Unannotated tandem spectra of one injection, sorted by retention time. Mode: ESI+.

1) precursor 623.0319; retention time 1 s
[623.0317,100]
[540.0035,100]
[477.9835,35]
[558.0135,28]
[393.9624,19]
[455.9815,18]
[475.9892,18]
[415.9647,16]
[413.9701,13]
[541.0065,11]
[331.9427,8]
[351.9512,7]
[353.9458,5]
[478.9801,5]
[457.9779,4]
[289.9307,4]
[333.9414,4]
[395.9578,4]

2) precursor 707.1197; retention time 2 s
[622.0291,100]
[86.0656,49]
[644.0061,21]
[623.0308,17]
[540.0016,5]
[87.0723,3]
[88.0818,3]
[685.9790,2]
[645.0082,2]
[624.0328,2]

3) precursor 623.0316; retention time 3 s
[540.0031,100]
[623.0314,99]
[477.9853,36]
[558.0149,31]
[475.9902,22]
[455.9839,21]
[393.9639,21]
[413.9682,14]
[541.0070,12]
[331.9452,12]
[415.9664,11]
[351.9491,7]
[289.9289,6]
[457.9806,5]
[269.9224,4]
[333.9393,4]

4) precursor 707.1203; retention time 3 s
[622.0297,100]
[86.0663,33]
[644.0141,20]
[623.0346,14]
[88.0829,7]
[645.0161,7]
[602.0206,2]
[134.9847,2]
[539.9945,2]

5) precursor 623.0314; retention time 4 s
[623.0306,100]
[540.0043,95]
[477.9836,38]
[558.0139,29]
[393.9635,21]
[475.9883,20]
[455.9814,19]
[413.9699,16]
[331.9438,11]
[415.9671,10]
[541.0046,9]
[351.9495,9]
[457.9767,7]
[289.9314,7]
[290.9146,6]
[478.9835,5]
[291.9266,5]
[353.9448,5]

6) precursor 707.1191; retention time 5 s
[622.0290,100]
[86.0660,45]
[644.0082,23]
[623.0347,13]
[88.0809,7]
[645.0161,6]
[540.0016,5]
[602.0152,4]
[624.0319,3]

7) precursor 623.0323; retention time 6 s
[623.0317,100]
[540.0040,96]
[477.9851,39]
[558.0158,28]
[475.9908,21]
[393.9624,19]
[455.9820,18]
[413.9702,14]
[415.9665,11]
[331.9436,11]
[541.0039,10]
[351.9482,9]
[457.9754,7]
[289.9298,7]
[353.9484,5]
[269.9223,5]
[287.9376,5]
[333.9374,5]

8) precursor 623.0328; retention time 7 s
[623.0319,100]
[540.0046,91]
[477.9852,36]
[558.0149,29]
[393.9634,21]
[475.9907,21]
[455.9837,17]
[415.9658,15]
[413.9691,12]
[331.9427,11]
[541.0056,10]
[351.9496,8]
[289.9302,6]
[457.9794,6]
[353.9452,5]
[373.9550,5]
[395.9617,4]
[333.9410,4]

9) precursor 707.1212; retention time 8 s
[622.0283,100]
[86.0660,29]
[644.0140,22]
[623.0276,11]
[540.0034,6]
[88.0813,5]
[645.0137,5]
[624.0289,3]
[602.0130,3]
[558.0125,2]

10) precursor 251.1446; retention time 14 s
[216.1046,100]
[198.0926,89]
[156.9519,52]
[138.9392,43]
[174.9633,30]
[148.9361,21]
[72.0484,20]
[166.9369,17]
[184.9488,17]
[202.9617,15]
[154.0626,15]
[215.1215,14]
[142.9943,14]
[128.9768,11]
[158.9492,10]
[156.0791,10]
[199.0961,10]
[179.9700,10]

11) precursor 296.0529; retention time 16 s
[104.0788,100]
[161.9724,51]
[86.0663,30]
[236.9757,24]
[117.9783,16]
[296.0529,10]
[166.0497,9]
[163.9704,7]
[87.0691,4]
[162.9744,3]
[71.0403,3]
[105.0823,3]
[149.0213,2]

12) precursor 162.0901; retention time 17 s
[162.0901,100]
[102.0627,78]
[103.0113,76]
[84.9977,53]
[103.0651,5]
[100.9793,2]
[58.0316,2]
[60.0488,2]

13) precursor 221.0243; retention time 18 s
[104.0797,100]
[100.9805,19]
[118.9933,13]
[138.9996,12]
[86.0008,10]
[188.0712,10]
[133.0098,9]
[84.9993,8]
[82.9655,7]
[157.0130,7]
[110.9761,6]
[175.0204,6]
[105.0822,5]
[138.0289,5]
[193.0395,5]
[118.0605,4]
[138.0040,4]
[160.0491,4]

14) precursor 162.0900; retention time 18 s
[162.0895,100]
[102.0629,76]
[103.0106,76]
[84.9983,41]
[70.0336,4]
[103.0639,4]
[100.9795,3]
[130.9263,2]
[138.9384,2]
[160.0732,2]
[84.0508,2]
[104.0688,2]

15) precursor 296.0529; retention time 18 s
[104.0791,100]
[161.9727,91]
[117.9790,31]
[86.0663,29]
[236.9756,25]
[166.0494,13]
[296.0537,10]
[163.9708,8]
[105.0818,5]
[162.9760,5]
[238.9741,2]
[237.9805,2]
[230.1215,2]
[119.9768,2]

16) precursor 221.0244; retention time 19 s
[104.0787,100]
[139.0002,35]
[157.0100,29]
[100.9811,29]
[138.0313,25]
[188.0726,25]
[118.9915,19]
[72.0483,16]
[82.9672,15]
[175.0228,15]
[168.0804,13]
[84.0496,12]
[114.9972,12]
[86.0011,10]
[120.9905,10]
[84.0143,10]
[84.9971,10]
[144.0410,9]

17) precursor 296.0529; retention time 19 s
[104.0789,100]
[161.9730,75]
[166.0506,31]
[117.9796,30]
[86.0662,25]
[230.1222,19]
[236.9753,16]
[136.0366,12]
[163.9711,10]
[296.0544,10]
[116.0456,6]
[276.1291,6]
[149.0224,6]
[161.0461,5]
[258.1191,5]
[162.9744,4]
[105.0827,4]
[160.0763,4]

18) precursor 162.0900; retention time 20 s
[162.0903,100]
[102.0629,70]
[103.0110,51]
[84.9980,41]
[160.0740,3]
[118.9923,3]
[86.0027,2]
[103.0652,2]
[104.0137,2]
[84.0500,2]
[60.0489,2]

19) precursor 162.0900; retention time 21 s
[162.0907,100]
[102.0632,87]
[103.0107,84]
[84.9980,47]
[98.0323,12]
[84.0145,8]
[114.0638,4]
[104.0137,4]
[60.0494,4]
[160.0735,4]
[103.0678,4]
[70.0317,4]
[84.0495,3]
[86.0016,2]
[100.9796,2]
[119.0346,2]
[82.9669,2]
[79.0231,2]

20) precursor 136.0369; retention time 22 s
[119.0087,100]
[136.0369,47]
[91.9947,20]
[94.0109,8]
[110.0076,7]
[120.0111,7]
[109.0233,6]
[64.9807,2]
[82.0093,2]

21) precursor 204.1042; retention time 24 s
[84.9982,100]
[86.0663,36]
[174.0560,26]
[144.0784,11]
[84.0498,6]
[138.0311,5]
[204.1051,5]
[158.1029,5]
[119.0080,5]
[96.0152,4]
[145.0264,4]
[128.0438,3]
[146.0230,3]
[129.0540,3]
[87.0706,3]
[86.0001,2]

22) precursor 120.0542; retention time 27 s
[103.0259,100]
[77.0071,58]
[105.0167,38]
[91.0248,34]
[95.0205,19]
[120.0544,15]
[118.0386,11]
[104.0292,10]
[102.0169,9]
[78.0109,6]
[92.0282,5]
[65.0054,5]
[106.0204,5]
[93.0292,4]
[117.0302,2]

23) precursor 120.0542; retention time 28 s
[103.0259,100]
[77.0071,50]
[91.0244,39]
[105.0168,29]
[120.0537,16]
[95.0197,15]
[102.0184,11]
[104.0297,10]
[118.0381,9]
[92.0285,6]
[106.0202,6]
[78.0112,5]
[65.0051,4]
[93.0390,3]
[96.0216,3]

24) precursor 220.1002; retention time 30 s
[84.9978,100]
[124.0491,93]
[97.9949,46]
[90.0247,37]
[86.0659,35]
[142.0614,32]
[184.0759,22]
[136.0366,21]
[95.0196,20]
[202.0877,20]
[85.0342,18]
[132.0768,14]
[69.9967,13]
[113.0326,11]
[72.0486,10]
[96.0510,10]
[88.0833,9]
[146.0573,8]

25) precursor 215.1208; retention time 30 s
[116.0438,100]
[72.0486,58]
[70.0325,38]
[84.9977,12]
[153.0653,12]
[117.0470,4]
[154.0636,2]

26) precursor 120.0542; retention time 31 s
[103.0258,100]
[77.0067,61]
[91.0241,46]
[105.0168,34]
[95.0198,17]
[104.0289,17]
[120.0541,15]
[102.0178,10]
[118.0381,9]
[78.0093,6]
[93.0414,3]
[96.0228,3]
[92.0261,3]
[117.0301,3]
[106.0192,2]
[65.0058,2]

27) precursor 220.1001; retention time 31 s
[124.0495,100]
[97.9949,53]
[142.0618,44]
[90.0248,41]
[86.0663,35]
[184.0759,29]
[202.0876,27]
[84.9984,27]
[136.0367,26]
[95.0202,25]
[146.0571,14]
[113.0327,14]
[96.0520,14]
[85.0345,12]
[69.9960,11]
[132.0767,10]
[202.1251,10]
[84.0506,10]

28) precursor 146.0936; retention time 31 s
[100.0834,100]
[113.0018,79]
[111.9943,26]
[126.0117,25]
[144.0234,20]
[84.0139,16]
[83.0551,14]
[103.0249,8]
[114.0054,8]
[101.0863,7]
[128.0251,7]
[84.0498,6]
[77.0068,5]
[84.9810,4]
[71.9714,3]
[114.9975,3]
[91.0238,3]
[118.0373,3]

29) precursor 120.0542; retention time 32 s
[103.0260,100]
[77.0070,56]
[91.0245,45]
[105.0166,30]
[120.0541,19]
[95.0205,18]
[104.0293,14]
[118.0381,8]
[78.0116,7]
[102.0176,7]
[92.0285,6]
[106.0184,5]
[65.0050,4]
[96.0246,4]
[93.0399,2]

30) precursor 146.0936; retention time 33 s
[100.0834,100]
[83.0546,22]
[113.0022,20]
[84.0148,14]
[101.0867,10]
[111.9956,6]
[144.0228,5]
[103.0250,5]
[126.0116,5]
[128.0244,5]
[105.0159,4]
[91.0254,3]
[129.0221,3]
[95.0188,3]
[77.0082,3]
[114.0025,2]
[117.0326,2]
[79.0225,2]

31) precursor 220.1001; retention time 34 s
[124.0496,100]
[97.9944,49]
[90.0253,34]
[142.0622,33]
[202.0882,29]
[184.0759,25]
[86.0658,24]
[95.0197,21]
[69.9965,17]
[113.0322,16]
[84.9985,12]
[96.0511,12]
[85.0342,11]
[132.0775,11]
[67.0211,9]
[146.0582,9]
[202.1234,8]
[72.0122,8]

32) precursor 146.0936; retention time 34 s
[100.0830,100]
[84.0143,14]
[83.0552,13]
[101.0860,7]
[113.0017,6]
[103.0258,6]
[128.0222,4]
[77.0075,3]
[84.0514,3]
[72.0487,3]
[130.0402,2]

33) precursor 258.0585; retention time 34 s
[124.0134,100]
[124.9734,51]
[84.0142,38]
[86.0663,34]
[104.0791,28]
[184.0522,27]
[132.0766,16]
[158.0741,13]
[242.1328,11]
[83.0307,11]
[197.1098,11]
[98.9549,10]
[168.0579,9]
[166.0415,9]
[125.0168,8]
[196.1262,7]
[84.9988,7]
[136.0360,5]

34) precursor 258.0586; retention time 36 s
[124.0130,100]
[86.0660,63]
[124.9737,59]
[84.0137,52]
[184.0526,32]
[104.0789,31]
[158.0739,18]
[132.0763,14]
[196.1250,13]
[197.1082,12]
[168.0589,11]
[242.1344,11]
[125.0164,10]
[98.9539,10]
[166.0412,8]
[83.0296,8]
[84.0510,7]
[130.0402,7]

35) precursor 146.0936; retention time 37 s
[100.0838,100]
[83.0549,14]
[84.0133,11]
[84.0496,5]
[128.0246,5]
[113.0021,5]
[101.0865,4]
[70.0328,3]

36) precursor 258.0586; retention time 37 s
[124.0135,100]
[86.0663,53]
[84.0139,46]
[124.9737,42]
[104.0790,25]
[184.0525,22]
[158.0732,20]
[132.0768,18]
[197.1085,16]
[83.0303,10]
[125.0168,9]
[242.1329,9]
[166.0406,7]
[196.1239,6]
[130.0386,6]
[102.0269,6]
[84.9980,6]
[143.0940,6]

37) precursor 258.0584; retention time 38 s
[124.0136,100]
[124.9734,53]
[86.0665,51]
[84.0140,46]
[104.0787,30]
[158.0732,30]
[132.0757,22]
[184.0529,22]
[197.1093,15]
[83.0297,14]
[242.1339,12]
[168.0582,9]
[166.0397,7]
[146.0365,7]
[143.0925,7]
[196.1222,6]
[130.0381,5]
[143.0495,5]

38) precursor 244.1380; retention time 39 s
[84.9980,100]
[141.0780,18]
[185.0598,12]
[109.9955,11]
[86.0661,11]
[113.0795,9]
[166.0648,8]
[144.0781,8]
[244.1385,8]
[83.0187,7]
[84.0148,5]
[112.0231,4]
[84.0496,4]
[242.0849,4]
[132.0764,3]
[97.9950,3]
[124.0140,3]
[86.0014,3]

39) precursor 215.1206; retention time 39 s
[116.0435,100]
[72.0485,39]
[70.0329,31]
[117.0478,6]
[168.0577,5]
[84.9981,5]
[84.0505,5]
[86.0657,5]
[98.0290,4]
[199.0337,4]
[172.1116,4]
[96.9814,4]
[167.0549,3]
[110.0432,3]
[93.0422,3]
[132.9343,3]
[109.0362,3]
[130.0620,3]

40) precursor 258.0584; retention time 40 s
[124.0129,100]
[86.0657,79]
[84.0139,73]
[124.9736,52]
[104.0785,33]
[158.0730,25]
[132.0768,23]
[184.0524,21]
[242.1331,21]
[83.0298,18]
[197.1089,17]
[125.0163,11]
[168.0580,10]
[196.1278,10]
[98.9552,10]
[102.0267,9]
[188.0531,8]
[146.0370,8]

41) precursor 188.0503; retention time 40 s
[118.0383,100]
[143.0486,70]
[115.0271,33]
[146.0360,31]
[144.0558,26]
[142.0407,22]
[91.0246,16]
[117.0317,15]
[170.0386,10]
[116.0326,5]
[155.0368,4]
[119.0420,4]
[147.0394,3]
[86.0663,3]
[145.0602,3]
[127.0278,2]

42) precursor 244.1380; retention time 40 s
[84.9980,100]
[185.0612,14]
[141.0768,12]
[144.0778,10]
[86.0661,10]
[244.1385,7]
[112.0225,5]
[84.0140,5]
[83.0182,4]
[113.0807,4]
[242.0827,3]
[109.9947,3]
[166.0625,3]
[86.0016,3]
[84.0490,3]
[132.0763,3]
[129.0520,2]

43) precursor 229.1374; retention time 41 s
[84.9979,100]
[86.0663,16]
[116.0436,13]
[144.0775,10]
[173.0591,7]
[70.0325,5]
[129.0527,3]
[72.0479,3]
[84.0496,2]

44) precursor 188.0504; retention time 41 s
[118.0385,100]
[143.0487,72]
[115.0275,35]
[146.0359,29]
[142.0406,25]
[144.0558,24]
[91.0245,22]
[117.0316,17]
[170.0384,10]
[116.0325,7]
[155.0371,7]
[119.0406,6]
[127.0282,3]
[86.0664,3]
[128.0244,2]
[145.0573,2]

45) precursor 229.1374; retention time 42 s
[84.9979,100]
[86.0663,15]
[116.0436,14]
[144.0774,9]
[173.0588,8]
[72.0487,4]
[70.0326,4]
[84.0500,2]

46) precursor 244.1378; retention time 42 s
[84.9976,100]
[185.0603,13]
[244.1381,11]
[144.0790,10]
[86.0653,10]
[141.0784,9]
[84.0133,7]
[112.0231,7]
[113.0809,6]
[83.0182,5]
[84.0503,5]
[109.9969,4]
[88.0092,4]
[86.0018,4]
[132.0780,3]
[140.0471,3]
[101.0307,3]
[242.0831,3]

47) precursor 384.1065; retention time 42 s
[252.0570,100]
[162.0549,19]
[136.0368,17]
[234.0450,14]
[188.0442,13]
[192.0313,13]
[253.0592,12]
[206.0484,9]
[146.0360,4]
[384.1069,3]
[163.0562,2]

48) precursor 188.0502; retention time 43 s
[118.0383,100]
[143.0485,69]
[115.0271,37]
[146.0360,28]
[142.0407,26]
[144.0561,23]
[91.0243,21]
[117.0316,17]
[170.0383,10]
[116.0319,6]
[119.0422,6]
[155.0363,5]
[147.0394,3]
[127.0279,2]
[145.0596,2]

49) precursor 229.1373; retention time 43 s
[84.9980,100]
[86.0662,16]
[116.0436,15]
[144.0777,8]
[173.0593,6]
[70.0325,5]
[72.0489,3]

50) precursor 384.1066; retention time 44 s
[252.0569,100]
[162.0547,21]
[136.0372,17]
[192.0316,15]
[234.0452,14]
[188.0418,12]
[253.0598,10]
[206.0488,10]
[146.0358,4]
[384.1053,3]

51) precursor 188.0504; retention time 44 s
[118.0384,100]
[143.0485,69]
[115.0273,34]
[146.0359,30]
[142.0409,25]
[144.0560,23]
[91.0248,19]
[117.0308,18]
[170.0378,10]
[116.0324,7]
[119.0410,7]
[155.0372,5]
[145.0598,3]
[147.0387,3]

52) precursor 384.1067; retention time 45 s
[252.0572,100]
[162.0551,19]
[136.0371,15]
[188.0463,15]
[234.0454,14]
[192.0316,13]
[253.0598,10]
[206.0486,8]
[146.0360,5]
[384.1070,4]
[148.0375,2]
[163.0583,2]
[205.0782,2]
[254.0640,2]

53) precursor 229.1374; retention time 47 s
[84.9979,100]
[86.0661,38]
[116.0436,36]
[144.0777,11]
[70.0326,9]
[173.0595,8]
[72.0486,8]
[69.0378,3]
[84.0500,3]
[129.0526,3]

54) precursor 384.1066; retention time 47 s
[252.0572,100]
[188.0492,43]
[162.0549,21]
[136.0370,17]
[146.0360,16]
[234.0448,15]
[192.0323,13]
[206.0482,11]
[253.0605,9]
[189.0547,6]
[205.0775,4]
[384.1063,4]
[235.0482,3]
[144.0558,3]
[163.0569,3]
[116.0436,2]
[148.0390,2]
[120.0544,2]

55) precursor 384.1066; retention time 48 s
[188.0493,100]
[252.0574,80]
[146.0361,33]
[162.0547,26]
[136.0374,19]
[205.0784,17]
[189.0540,12]
[234.0458,12]
[253.0585,9]
[192.0320,9]
[206.0485,7]
[70.0326,6]
[170.0404,5]
[116.0439,5]
[144.0556,5]
[205.0490,5]
[120.0552,4]
[118.0374,4]

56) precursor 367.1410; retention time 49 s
[188.0499,100]
[178.0509,61]
[146.0361,53]
[238.0767,49]
[156.0578,31]
[332.0998,29]
[144.0568,29]
[229.0810,26]
[130.0406,22]
[365.0953,19]
[152.0333,18]
[170.0383,15]
[258.0970,14]
[206.0479,13]
[218.0487,12]
[110.0431,12]
[132.0551,12]
[189.0537,11]

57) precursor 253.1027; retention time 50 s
[120.0543,100]
[105.0416,25]
[124.0131,22]
[166.0640,19]
[236.1114,9]
[123.0296,9]
[103.0260,7]
[94.0002,6]
[121.9983,5]
[112.0119,5]
[131.0223,5]
[192.0674,5]
[140.0127,5]
[132.0548,4]
[130.0413,4]
[121.0563,4]
[107.0213,4]
[110.0414,3]

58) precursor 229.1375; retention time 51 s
[116.0436,100]
[86.0661,79]
[70.0328,33]
[72.0486,27]
[84.9981,16]
[69.0370,6]
[117.0465,4]

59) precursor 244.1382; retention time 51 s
[84.9979,100]
[185.0595,12]
[144.0778,11]
[244.1380,8]
[83.0182,5]
[86.0012,3]
[84.0506,2]
[101.0312,2]
[112.0234,2]

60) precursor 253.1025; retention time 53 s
[120.0545,100]
[105.0412,42]
[124.0134,21]
[132.0566,16]
[123.0296,16]
[236.1120,12]
[166.0661,12]
[121.0577,12]
[103.0258,10]
[94.0001,10]
[192.0689,9]
[112.0115,9]
[140.0089,8]
[146.0737,8]
[207.0911,7]
[121.9972,7]
[110.0421,5]
[86.0648,5]

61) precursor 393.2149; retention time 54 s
[230.1213,100]
[309.1681,83]
[164.0847,30]
[216.1048,28]
[212.1091,28]
[357.1920,26]
[188.0506,21]
[150.0674,21]
[307.1525,21]
[339.1805,16]
[310.1719,13]
[198.0924,12]
[196.1129,12]
[355.1756,12]
[182.0972,11]
[231.1261,10]
[231.1530,10]
[86.0664,10]

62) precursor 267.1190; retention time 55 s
[120.0538,100]
[136.0365,98]
[166.0646,23]
[146.0363,17]
[74.0282,17]
[188.0496,14]
[105.0415,9]
[121.0584,9]
[110.0439,8]
[190.0397,8]
[137.0394,7]
[158.0727,6]
[137.0201,6]
[132.0549,6]
[131.0230,6]
[129.0762,5]
[144.0589,5]
[84.9980,4]

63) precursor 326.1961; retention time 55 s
[213.1050,100]
[116.0436,25]
[70.0326,18]
[86.0657,11]
[183.1288,9]
[214.1094,7]
[120.0541,7]
[211.1267,6]
[129.0791,5]
[217.1002,4]
[175.0386,4]
[131.0543,4]
[98.0303,4]
[136.0379,4]
[188.0484,4]
[84.0506,4]
[126.0288,3]
[84.9980,3]

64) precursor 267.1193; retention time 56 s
[120.0549,100]
[136.0373,79]
[74.0282,23]
[166.0643,23]
[146.0365,12]
[105.0409,9]
[188.0509,8]
[121.0570,7]
[137.0384,6]
[131.0242,6]
[137.0202,5]
[119.0092,5]
[158.0751,5]
[176.0890,4]
[110.0441,4]
[122.0442,4]
[247.1573,4]
[144.0559,4]

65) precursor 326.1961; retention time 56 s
[213.1053,100]
[116.0435,27]
[70.0329,24]
[86.0664,16]
[183.1271,10]
[214.1088,8]
[120.0549,7]
[217.1005,7]
[146.0359,6]
[211.1269,6]
[136.0368,5]
[84.9976,5]
[110.0453,4]
[105.0406,3]
[129.0772,3]
[84.0498,3]
[126.0305,3]
[175.0351,3]

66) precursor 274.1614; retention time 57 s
[144.0420,100]
[86.0657,29]
[116.0437,28]
[129.0757,25]
[84.0135,18]
[132.0766,17]
[161.0694,16]
[120.0535,15]
[84.0506,12]
[70.0331,12]
[174.0644,10]
[110.0408,10]
[240.1447,10]
[188.0499,8]
[152.0845,8]
[170.0951,7]
[112.0643,6]
[216.1069,6]

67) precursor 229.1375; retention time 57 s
[116.0437,100]
[86.0661,66]
[70.0326,32]
[72.0487,21]
[117.0477,4]
[69.0368,3]
[84.9972,2]

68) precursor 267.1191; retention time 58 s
[120.0545,100]
[136.0370,71]
[166.0638,27]
[74.0284,19]
[188.0498,10]
[146.0352,8]
[137.0386,8]
[121.0564,7]
[105.0422,6]
[137.0206,5]
[159.0683,5]
[248.1127,4]
[131.0233,4]
[129.0785,4]
[91.0243,4]
[103.0255,4]
[84.0494,4]
[107.0215,4]

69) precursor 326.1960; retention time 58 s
[213.1049,100]
[116.0441,31]
[70.0326,26]
[183.1281,11]
[86.0665,11]
[120.0541,11]
[217.0999,9]
[214.1071,6]
[211.1253,5]
[110.0448,5]
[166.0622,5]
[126.0292,4]
[146.0363,3]
[175.0354,3]
[98.0319,3]
[84.0493,3]
[136.0393,2]
[129.0765,2]

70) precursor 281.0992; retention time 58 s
[120.0539,100]
[175.0654,19]
[152.0327,16]
[166.0662,13]
[200.0513,11]
[182.0398,9]
[91.0247,9]
[121.0567,8]
[130.0383,8]
[103.0267,8]
[144.0559,8]
[88.0096,6]
[172.0543,6]
[135.0065,5]
[220.9871,5]
[105.0416,5]
[131.0247,5]
[149.0381,4]

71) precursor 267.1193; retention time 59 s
[120.0539,100]
[136.0367,68]
[166.0633,19]
[74.0279,18]
[121.0566,8]
[131.0231,6]
[146.0364,5]
[137.0231,5]
[158.0734,4]
[137.0388,4]
[221.1113,4]
[130.0406,4]
[98.9469,4]
[190.0427,4]
[84.0499,4]
[129.0772,4]
[176.0857,3]
[84.0144,3]

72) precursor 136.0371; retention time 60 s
[119.0088,100]
[136.0370,50]
[94.0091,13]
[91.9946,10]
[109.0232,8]
[120.0113,8]
[64.9805,3]

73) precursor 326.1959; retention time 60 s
[213.1050,100]
[116.0436,27]
[70.0323,26]
[86.0662,15]
[183.1285,11]
[120.0544,9]
[217.0997,7]
[98.0307,6]
[214.1077,6]
[211.1260,6]
[166.0633,4]
[112.0591,3]
[127.0127,3]
[145.0267,3]
[175.0373,3]
[130.0379,3]
[136.0370,3]
[84.9992,3]

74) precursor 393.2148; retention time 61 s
[230.1215,100]
[309.1682,39]
[307.1528,28]
[212.1099,21]
[164.0851,20]
[355.1772,20]
[150.0679,13]
[357.1908,12]
[216.1054,12]
[231.1250,9]
[194.0975,8]
[196.1136,7]
[116.0434,7]
[310.1714,6]
[198.0924,5]
[248.1324,5]
[339.1777,5]
[229.1374,5]

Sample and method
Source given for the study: Several mushrooms species
Instrument: impact HD
Study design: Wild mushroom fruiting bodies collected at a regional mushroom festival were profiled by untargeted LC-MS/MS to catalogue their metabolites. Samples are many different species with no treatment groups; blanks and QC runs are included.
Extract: methanol
Setting: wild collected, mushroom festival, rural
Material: mushroom fruiting body tissue
Data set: Mount Pisgah Mushrooms 2019 Samples
Tags: Mushrooms, Mount Pisgah
